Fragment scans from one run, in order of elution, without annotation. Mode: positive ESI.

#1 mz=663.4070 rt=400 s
++, 5–25 %:
320.255; 367.143; 366.135; 321.246; 443.092; 604.351; 195.095; 417.247; 483.306; 340.084; 659.708; 271.008; 524.273; 216.081; 450.724; 492.891
+++, 25–60 %:
365.134
++++, > 60 %:
184.073

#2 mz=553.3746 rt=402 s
++, 5–25 %:
184.073; 133.089; 366.223; 111.005; 179.103; 435.876; 312.328; 116.072; 100.050; 117.093; 339.297; 177.117; 393.285; 550.364; 107.964; 333.667
+++, 25–60 %:
228.201
++++, > 60 %:
227.200

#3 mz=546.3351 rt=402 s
++, 5–25 %:
485.264; 488.281; 267.267; 104.105; 486.265; 321.120; 164.994; 342.307; 119.085; 375.216; 167.072; 184.075; 309.675; 339.288; 441.247
++++, > 60 %:
146.982; 341.306; 487.278

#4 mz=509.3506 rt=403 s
++, 5–25 %:
228.204; 184.071; 104.102; 109.105; 338.304; 125.066; 251.126; 340.202; 324.126; 127.106; 303.230; 422.788; 158.959; 354.040; 133.085; 185.079; 447.293
++++, > 60 %:
227.200

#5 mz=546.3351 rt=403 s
++, 5–25 %:
184.073; 342.306; 321.114; 343.215; 320.139; 485.242; 320.823; 168.074; 480.320; 484.346; 297.065; 309.098; 490.290
+++, 25–60 %:
341.308; 487.281; 319.142; 488.275
++++, > 60 %:
146.984

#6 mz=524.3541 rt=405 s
++, 5–25 %:
227.198; 481.335; 465.233; 466.237; 484.344; 185.989; 454.255; 381.187; 465.307; 485.352; 233.112; 309.678; 197.093; 257.220; 405.266; 185.075; 325.078
++++, > 60 %:
184.072

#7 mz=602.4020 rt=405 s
++, 5–25 %:
184.073; 526.330; 127.074; 249.167; 245.088; 485.260; 364.195; 206.052; 297.260; 146.984; 348.218; 332.218; 477.214
+++, 25–60 %:
419.316; 104.106; 544.315; 420.313
++++, > 60 %:
543.306

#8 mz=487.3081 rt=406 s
+++, 25–60 %:
133.086; 137.057; 271.200; 279.146; 236.160; 221.060; 399.250; 201.041; 222.105; 223.127; 249.127; 382.988; 423.284; 485.329
++++, > 60 %:
343.307; 453.297; 378.712; 161.066

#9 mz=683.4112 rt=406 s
++, 5–25 %:
104.106; 680.394; 487.276; 401.265; 465.260; 547.361; 646.835; 124.998; 422.259; 417.260; 226.948; 478.340; 153.102; 368.328; 385.231; 341.302
+++, 25–60 %:
546.359
++++, > 60 %:
184.072

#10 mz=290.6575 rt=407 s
+++, 25–60 %:
112.991; 227.197; 104.106; 157.107; 167.045; 282.166; 114.996; 245.100; 158.031; 118.918; 154.947; 223.008; 160.037; 110.104; 197.012; 233.091
++++, > 60 %:
184.071; 228.206

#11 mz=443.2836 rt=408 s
++++, > 60 %:
186.086; 136.122; 406.159; 112.990; 171.116; 179.031; 245.069; 117.075; 173.092; 95.083; 131.089; 184.075; 285.186; 287.206; 364.100; 139.938; 258.188; 141.120

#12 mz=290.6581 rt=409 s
+++, 25–60 %:
104.106; 180.956; 233.085; 240.029; 139.031; 289.152; 225.150; 233.133; 112.988; 129.010; 263.116; 121.012; 269.060; 269.103; 192.960; 226.022
++++, > 60 %:
184.073; 227.198

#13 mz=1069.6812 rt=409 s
++, 5–25 %:
547.357; 602.400; 125.000; 631.420; 726.179; 561.346; 104.105; 184.072; 524.368; 580.401; 551.334; 616.895; 461.263; 486.334; 321.249; 608.324; 548.384
++++, > 60 %:
546.355

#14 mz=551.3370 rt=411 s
+++, 25–60 %:
461.251; 489.273; 156.099; 462.267; 496.304; 251.138; 342.314; 270.317; 315.254; 208.054; 228.986; 282.023; 165.061; 291.235; 407.239
++++, > 60 %:
184.076; 207.999; 549.371

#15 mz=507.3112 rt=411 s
+++, 25–60 %:
281.722; 104.118; 360.822; 175.048; 292.679; 137.136; 167.094; 107.962; 259.209; 105.121; 258.991; 110.977; 451.007; 464.354; 168.073; 144.074
++++, > 60 %:
184.071; 445.263

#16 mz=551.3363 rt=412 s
++++, > 60 %:
184.072; 221.095; 287.693; 165.055; 181.050; 456.182; 499.469; 415.732; 462.269; 330.938; 125.092; 398.098; 401.305; 337.282; 347.290; 297.109; 342.312; 462.546

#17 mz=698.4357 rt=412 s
++, 5–25 %:
571.344; 185.075; 147.075; 637.273; 288.919; 230.116; 266.056; 457.267; 471.064; 227.119; 547.346; 696.387; 194.934; 481.256; 638.288; 258.137; 260.081
++++, > 60 %:
184.073

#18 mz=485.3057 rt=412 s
++++, > 60 %:
313.203; 318.026; 104.103; 380.038; 469.283; 109.100; 133.100; 124.048; 238.106; 449.280; 135.052; 153.054; 180.063; 432.027; 463.214; 137.099; 159.112; 186.073

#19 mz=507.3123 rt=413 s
++++, > 60 %:
445.292; 158.969; 287.059; 269.146; 367.232; 445.262; 206.090; 325.279; 462.234; 292.149; 347.127; 313.264; 491.268; 223.097; 504.808; 240.104; 356.072; 392.219

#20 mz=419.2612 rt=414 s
++++, > 60 %:
184.073; 354.213; 301.133; 284.177; 198.967; 235.003; 238.961; 161.096; 300.232; 353.200; 309.220; 318.236; 417.303; 149.127; 224.095; 292.126; 283.687; 221.125

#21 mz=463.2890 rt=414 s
++++, > 60 %:
277.215; 292.677; 213.039; 138.059; 284.177; 104.108; 362.261; 139.111; 143.070; 324.670; 181.023; 227.199; 228.017; 261.152; 163.017; 339.069; 107.966; 123.083

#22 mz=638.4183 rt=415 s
++, 5–25 %:
104.110; 532.377; 510.392; 636.399; 636.436; 529.376; 473.292; 232.936; 421.291; 505.256; 529.871; 330.021; 491.259; 503.263; 521.743; 279.163; 391.310
++++, > 60 %:
184.073

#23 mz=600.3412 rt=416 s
+, ≤ 5 %:
510.390; 584.049
++, 5–25 %:
533.375; 451.253; 474.303
+++, 25–60 %:
532.371; 104.107
++++, > 60 %:
473.298

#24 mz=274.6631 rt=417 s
++, 5–25 %:
229.993; 157.982; 185.073
+++, 25–60 %:
194.934; 162.947; 136.930; 192.952; 180.955; 113.996; 208.001; 258.039; 154.943; 139.032
++++, > 60 %:
184.073; 104.107; 112.991; 210.966; 228.976

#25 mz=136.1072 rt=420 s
++, 5–25 %:
107.069; 134.100; 117.071; 106.063; 119.072
++++, > 60 %:
121.087

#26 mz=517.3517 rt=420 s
+++, 25–60 %:
96.046; 501.366; 343.163; 109.032; 275.117; 346.271; 279.143; 404.329; 198.137; 379.320; 473.313; 173.079
++++, > 60 %:
194.999; 143.039; 275.180; 457.322; 132.101; 265.096

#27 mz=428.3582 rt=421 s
+++, 25–60 %:
104.105; 119.080; 145.136
++++, > 60 %:
144.100; 184.071; 125.003; 185.135; 103.056; 228.982; 245.075; 117.960; 257.194; 123.114; 129.857; 134.103; 135.121; 141.056; 177.161

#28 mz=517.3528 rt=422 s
++++, > 60 %:
104.105; 125.000; 382.100; 256.085; 309.068; 343.218; 184.064; 219.049; 314.081; 417.731; 169.086; 315.161; 457.309; 503.146; 459.862; 462.319; 151.018; 195.999

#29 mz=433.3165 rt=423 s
++, 5–25 %:
387.327; 295.156; 270.103; 134.922; 161.129; 124.996; 352.311; 207.025; 247.211; 135.113; 291.224; 119.080; 431.250; 121.065; 166.064
+++, 25–60 %:
431.324; 247.236
++++, > 60 %:
153.089

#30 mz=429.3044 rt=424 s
+++, 25–60 %:
123.083; 230.158; 153.086; 419.148; 369.325; 105.068; 184.118; 313.147; 363.307; 104.106; 161.135
++++, > 60 %:
184.074; 134.110; 133.104; 125.000; 215.104; 266.053; 137.104

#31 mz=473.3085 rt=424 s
++++, > 60 %:
207.136; 184.913; 471.330; 184.069; 163.110; 259.199; 123.012; 455.320; 269.227; 342.084; 289.156; 149.095; 201.123; 409.306; 203.055; 241.005; 350.077; 377.215

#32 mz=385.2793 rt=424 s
++++, > 60 %:
165.030; 345.219; 276.055; 218.125; 172.956; 203.061; 184.067; 203.174; 255.048; 109.063; 229.154; 104.101; 358.072; 115.034; 257.000; 311.139; 290.209; 329.235

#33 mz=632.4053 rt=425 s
++, 5–25 %:
630.415; 308.302; 457.216; 195.075; 415.160; 205.076; 341.304; 185.074; 335.702; 121.065; 140.074; 377.269; 159.076; 231.107; 503.248; 508.764; 572.349
++++, > 60 %:
184.071

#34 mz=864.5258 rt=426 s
++, 5–25 %:
395.158; 805.427; 385.165; 223.106; 861.425; 50.966; 238.036; 247.120; 338.271; 107.091; 587.441; 844.514; 684.416; 323.222; 377.219; 619.430; 636.405
++++, > 60 %:
184.074

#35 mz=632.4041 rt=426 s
++, 5–25 %:
571.318; 632.411; 335.305; 622.371; 630.424; 545.282; 161.089; 442.239; 97.077; 294.945; 493.371; 184.024; 293.038; 390.676
+++, 25–60 %:
573.317; 574.311; 158.961
++++, > 60 %:
184.073

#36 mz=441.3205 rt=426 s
+++, 25–60 %:
106.073; 157.099; 214.161; 183.115; 105.068; 212.153; 211.150; 131.084
++++, > 60 %:
199.149; 239.178; 225.163; 213.166; 185.132; 145.104; 109.101; 251.180; 223.145; 159.118

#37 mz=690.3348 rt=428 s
++, 5–25 %:
507.361; 483.362; 688.419; 288.919; 604.329; 523.363; 154.081; 146.981; 688.439; 214.913; 476.284; 484.368
+++, 25–60 %:
603.327; 506.349; 184.072; 629.333
++++, > 60 %:
207.997; 505.348

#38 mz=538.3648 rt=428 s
++, 5–25 %:
327.198; 217.047; 314.057; 184.105; 495.293; 365.199; 129.993; 401.142; 268.138; 258.111; 409.181; 426.116; 157.097
+++, 25–60 %:
438.270; 355.318; 104.105
++++, > 60 %:
184.073; 437.268

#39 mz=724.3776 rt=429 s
++, 5–25 %:
179.069; 137.134; 185.075; 540.399; 463.337; 545.356; 665.382; 220.933; 283.021
+++, 25–60 %:
722.457; 668.362; 526.314; 341.298; 538.375; 667.369
++++, > 60 %:
184.075; 537.379; 539.393

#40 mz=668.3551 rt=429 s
+, ≤ 5 %:
421.275; 451.251; 354.302; 212.090; 200.098
++, 5–25 %:
666.426; 217.105; 185.076; 485.368; 143.069; 125.057
+++, 25–60 %:
484.371
++++, > 60 %:
483.368; 184.073

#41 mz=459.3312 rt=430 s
++, 5–25 %:
184.074; 187.146; 293.229; 149.134; 381.286; 232.074; 217.035; 363.264; 289.204; 109.108; 135.089; 422.210; 161.134; 135.122; 159.123
+++, 25–60 %:
105.070
++++, > 60 %:
400.290; 399.287

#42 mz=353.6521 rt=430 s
+++, 25–60 %:
184.076; 152.989; 235.051; 296.180; 275.172; 217.035; 295.037; 293.188; 316.378; 274.745; 292.684; 250.731; 125.070; 162.945
++++, > 60 %:
189.002; 170.991; 284.189; 104.108

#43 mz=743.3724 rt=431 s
+, ≤ 5 %:
199.092; 441.105; 557.407; 140.143; 257.061; 351.253; 127.150; 153.166; 157.015
++, 5–25 %:
125.061; 184.072; 485.370; 341.310; 143.067; 361.156; 583.329
+++, 25–60 %:
484.371
++++, > 60 %:
483.367

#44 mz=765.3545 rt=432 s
++, 5–25 %:
309.212; 319.024; 762.494; 467.370
+++, 25–60 %:
184.076; 284.017; 506.356; 507.343; 394.054; 405.710; 483.367; 433.282; 331.703; 286.004; 332.149; 322.203
++++, > 60 %:
283.017; 505.350

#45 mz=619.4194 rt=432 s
++, 5–25 %:
158.964; 322.271; 185.078; 357.105; 263.934; 401.245; 506.379; 481.235; 453.326; 535.253; 200.956; 446.282; 183.217; 243.933; 316.187; 382.856
+++, 25–60 %:
617.385
++++, > 60 %:
184.072

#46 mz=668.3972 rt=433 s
++, 5–25 %:
486.370; 146.985; 226.947; 666.397; 221.113; 484.371; 611.360; 243.946; 184.098; 438.263; 207.208; 313.211; 483.442
+++, 25–60 %:
483.368; 610.352; 485.363
++++, > 60 %:
609.350; 184.072

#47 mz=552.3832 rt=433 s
++, 5–25 %:
477.079; 118.083; 185.074; 328.052; 355.141; 319.017; 369.126; 408.196; 311.115; 137.069; 483.429; 220.936; 262.937; 449.268; 146.986; 239.090; 514.364
++++, > 60 %:
184.073

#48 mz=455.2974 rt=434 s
+++, 25–60 %:
102.093; 295.164; 136.931; 293.126; 174.094; 207.114; 245.103; 129.069; 391.148; 284.216; 328.290; 411.312; 109.063; 173.132; 399.302
++++, > 60 %:
184.074; 158.102; 191.110

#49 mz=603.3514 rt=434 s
+++, 25–60 %:
197.068; 515.294; 262.923; 265.969; 407.159; 501.345; 109.067; 180.063; 399.270; 176.989; 473.300; 276.029; 490.324; 271.226; 475.194; 275.144
++++, > 60 %:
445.257; 488.323

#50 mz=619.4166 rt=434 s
++, 5–25 %:
319.181; 445.269; 426.477; 514.368; 542.283; 413.112; 160.985; 178.066; 599.330; 427.230; 177.127; 224.157; 161.061; 275.144; 617.369; 128.949; 273.183
++++, > 60 %:
184.072

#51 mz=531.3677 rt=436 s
+++, 25–60 %:
184.075; 340.295; 192.000; 487.340; 529.332; 441.224; 131.078; 197.119; 474.313; 104.110; 374.696; 123.944; 435.313; 471.285; 124.998
++++, > 60 %:
339.283; 459.245; 473.303

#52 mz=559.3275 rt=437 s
++++, > 60 %:
184.074; 475.225; 286.995; 285.941; 371.344; 186.106; 313.268; 112.112; 491.153; 107.966; 220.936; 356.910; 135.047; 450.361; 465.228; 334.256; 412.671; 438.193

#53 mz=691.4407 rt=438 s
++, 5–25 %:
185.075; 342.221; 422.259; 674.167; 104.112; 98.070; 390.083; 390.354; 459.223; 595.791; 207.997; 241.070; 415.875; 197.079; 342.349; 617.243; 111.076
++++, > 60 %:
184.074

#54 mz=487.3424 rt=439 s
++++, > 60 %:
485.325; 315.101; 453.335; 404.181; 167.102; 172.977; 256.280; 257.192; 331.272; 375.212; 411.153; 413.221; 318.129; 358.227; 437.285; 441.197; 240.082; 453.284

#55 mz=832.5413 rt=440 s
++, 5–25 %:
185.067; 830.565; 282.287; 170.053; 603.305; 99.042; 773.400; 425.238; 522.830; 445.236; 492.282; 391.213; 626.344; 482.358; 139.141; 390.263; 158.961
++++, > 60 %:
184.073

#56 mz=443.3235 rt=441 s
+++, 25–60 %:
181.088; 287.209; 234.134; 213.004; 140.103; 301.046; 327.267; 105.070; 145.103; 244.042; 267.213; 359.165; 150.135; 265.032
++++, > 60 %:
184.069; 213.168; 121.102; 441.299

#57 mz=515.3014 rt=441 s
++++, > 60 %:
149.056; 207.056; 454.336; 468.912; 243.952; 246.020; 288.156; 125.134; 343.219; 155.004; 279.928; 298.136; 385.181; 239.099; 513.342; 127.031; 499.355; 298.263

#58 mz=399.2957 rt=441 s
+++, 25–60 %:
171.080; 95.048; 234.088; 107.085; 200.153; 184.072; 213.983; 136.057; 240.091; 286.139; 289.258; 287.123; 353.317; 161.096; 126.104
++++, > 60 %:
121.101; 147.117; 127.110

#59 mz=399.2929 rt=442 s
+++, 25–60 %:
205.054; 186.070; 191.047; 129.988; 125.056; 363.303; 205.958; 211.994; 223.919; 287.123; 293.102; 233.142; 316.991; 358.181; 381.316; 194.942
++++, > 60 %:
184.069; 295.194

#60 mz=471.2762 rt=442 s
+++, 25–60 %:
107.091; 239.124; 469.302; 283.108; 158.107; 317.177; 227.083; 414.731; 167.064; 231.120; 289.167; 354.867; 312.268; 135.114; 194.085; 350.066; 252.120
++++, > 60 %:
184.075

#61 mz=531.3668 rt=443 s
+++, 25–60 %:
446.295; 173.027; 507.324; 271.213; 469.356; 123.077; 104.109; 161.134; 273.134; 489.368; 423.270; 125.005; 323.011; 395.173; 192.000; 262.910
++++, > 60 %:
473.297; 529.327

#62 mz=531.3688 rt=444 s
++++, > 60 %:
132.103; 473.299; 319.234; 369.348; 192.955; 207.011; 106.068; 390.263; 463.271; 251.147; 470.378; 275.104; 413.213; 515.308; 217.036; 514.350; 339.215; 207.122

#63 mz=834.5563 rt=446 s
++, 5–25 %:
185.079; 832.548; 188.148; 830.571; 411.327; 332.164; 296.290; 186.075; 221.051; 336.929; 831.544; 328.139; 504.317; 818.443; 353.924; 464.154; 290.923
++++, > 60 %:
184.073

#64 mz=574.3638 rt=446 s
+, ≤ 5 %:
105.110; 309.255; 213.129; 170.958; 471.282; 477.358; 373.241; 391.309; 161.134; 185.057; 193.077; 265.168; 515.412
++, 5–25 %:
516.310; 146.980; 517.318
+++, 25–60 %:
104.108
++++, > 60 %:
515.311

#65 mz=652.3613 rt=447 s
++, 5–25 %:
468.372; 214.102; 469.379; 341.310; 425.197; 294.939; 400.688; 469.063; 632.426; 466.698; 240.163; 214.138; 233.073; 104.108; 220.936; 265.252
+++, 25–60 %:
184.073
++++, > 60 %:
467.372

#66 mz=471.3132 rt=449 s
+++, 25–60 %:
423.298; 146.986; 185.078; 251.087; 171.082; 136.924; 433.153; 189.008; 201.041; 143.084; 145.069; 223.064; 393.228; 429.082; 290.135; 107.968; 207.968
++++, > 60 %:
469.329

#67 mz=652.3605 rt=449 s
++, 5–25 %:
127.071; 650.430; 267.265; 473.356; 649.433; 341.305; 109.100; 234.177; 208.103; 119.050; 150.080; 150.134; 181.117; 452.373
+++, 25–60 %:
467.373; 468.372; 185.076
++++, > 60 %:
184.072

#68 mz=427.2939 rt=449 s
++++, > 60 %:
196.102; 301.173; 184.069; 109.104; 136.059; 161.133; 197.132; 123.121; 255.203; 281.037; 165.025; 216.122; 270.185; 162.098; 188.150; 301.135; 175.148; 341.251

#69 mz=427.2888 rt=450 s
+++, 25–60 %:
145.096; 213.158; 273.036; 371.214; 181.056; 332.690; 294.044; 177.167; 104.110; 228.983; 252.194; 161.129; 317.144
++++, > 60 %:
265.188; 123.080; 229.197; 184.077; 190.176

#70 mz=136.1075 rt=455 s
++, 5–25 %:
133.981; 134.091; 118.068; 94.061; 121.911; 121.938; 119.065
+++, 25–60 %:
120.080; 136.111; 106.063
++++, > 60 %:
121.088

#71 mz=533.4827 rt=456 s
++, 5–25 %:
473.301; 262.923; 279.250; 217.165; 90.981; 184.070; 197.124; 225.084; 339.292; 104.103; 330.906; 517.342; 273.986; 474.291; 258.911; 280.248; 161.058
++++, > 60 %:
278.244

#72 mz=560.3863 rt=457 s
++, 5–25 %:
104.107; 288.917; 118.970; 503.331; 339.276; 158.961; 246.036; 308.264; 500.729; 304.263; 502.465; 556.313; 558.305; 146.983; 340.701; 354.680
+++, 25–60 %:
502.329
++++, > 60 %:
501.330

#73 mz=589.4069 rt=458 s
+++, 25–60 %:
206.101; 190.923; 226.960; 510.395; 297.092; 383.345; 503.281; 517.392; 413.294; 480.354; 485.326; 177.994
++++, > 60 %:
187.025; 351.288; 103.012; 266.086; 285.809; 168.148

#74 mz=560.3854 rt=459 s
++, 5–25 %:
398.363; 176.989; 189.085; 307.151; 233.048; 398.404; 132.039; 288.922; 181.155; 498.315; 230.068; 202.010; 226.949; 321.250; 203.089
+++, 25–60 %:
104.107
++++, > 60 %:
501.327; 502.339

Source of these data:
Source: Acropora yongei
Mass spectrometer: maXis
Study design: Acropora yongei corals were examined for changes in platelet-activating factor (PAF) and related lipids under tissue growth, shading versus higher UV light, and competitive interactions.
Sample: material: coral tissue extract; extract: 70% methanol; method: C18 UPLC, positive ESI, maXis Q-TOF
Dataset: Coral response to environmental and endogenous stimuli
